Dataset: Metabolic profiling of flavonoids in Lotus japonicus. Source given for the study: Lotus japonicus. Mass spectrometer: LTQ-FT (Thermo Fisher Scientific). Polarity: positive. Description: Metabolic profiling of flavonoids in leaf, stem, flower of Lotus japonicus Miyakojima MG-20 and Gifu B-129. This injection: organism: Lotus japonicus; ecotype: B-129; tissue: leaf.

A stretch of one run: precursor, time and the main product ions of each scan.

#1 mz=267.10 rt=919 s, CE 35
strong (>30%): 150.06 249.04
medium (5-30%): 151.15 250.03
weak (<5%): 136.16

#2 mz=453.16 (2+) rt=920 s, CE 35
strong (>30%): 321.17

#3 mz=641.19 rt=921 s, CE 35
strong (>30%): 383.06 512.08
medium (5-30%): 384.09 494.16 513.14 623.13
weak (<5%): 423.10 552.04 624.26

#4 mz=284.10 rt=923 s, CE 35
strong (>30%): 152.08
weak (<5%): 153.10 266.75

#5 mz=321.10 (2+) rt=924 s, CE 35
strong (>30%): 130.01 256.65 312.48 383.05 512.10
medium (5-30%): 193.04 247.75 257.66 289.59 290.34 313.23 384.04 385.20 423.16 513.12 514.24 552.08
weak (<5%): 131.17 225.24 280.78 494.25 553.24

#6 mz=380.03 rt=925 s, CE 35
strong (>30%): 311.02 311.98
medium (5-30%): 309.99 313.08

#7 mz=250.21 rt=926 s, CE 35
strong (>30%): 115.01 172.99
medium (5-30%): 101.05 117.05 174.05 175.03 230.97
weak (<5%): 116.13 133.03 135.11 204.95 232.07

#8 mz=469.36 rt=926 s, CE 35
strong (>30%): 203.15 221.08 235.23
medium (5-30%): 175.09 222.08 297.12 337.91 383.18 422.86 423.81 425.10 427.92 428.79 450.90 452.15 453.02
weak (<5%): 157.03 237.07 403.39 426.93 429.83 433.12

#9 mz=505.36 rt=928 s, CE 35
strong (>30%): 271.31 437.93
medium (5-30%): 367.30 372.12 375.49 379.08 389.20 390.04 414.91 417.24 458.03 459.32 460.00 460.77 462.80 463.99 486.07 486.97 487.99 490.78 494.16 495.48

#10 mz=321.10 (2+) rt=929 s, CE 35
strong (>30%): 130.03 256.64 289.77 312.39 383.11 512.07
medium (5-30%): 193.14 257.57 279.17 280.91 304.05 313.33 384.09 385.13 423.10 513.10 514.20 552.09
weak (<5%): 131.14 231.09 238.67 247.65

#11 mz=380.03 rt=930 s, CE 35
strong (>30%): 310.95 311.91
medium (5-30%): 309.93 312.90
weak (<5%): 251.14 313.83

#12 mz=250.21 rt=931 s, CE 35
strong (>30%): 172.98
medium (5-30%): 114.98 117.08 173.98 175.01
weak (<5%): 100.99 116.14 118.07 133.09 208.99 230.93
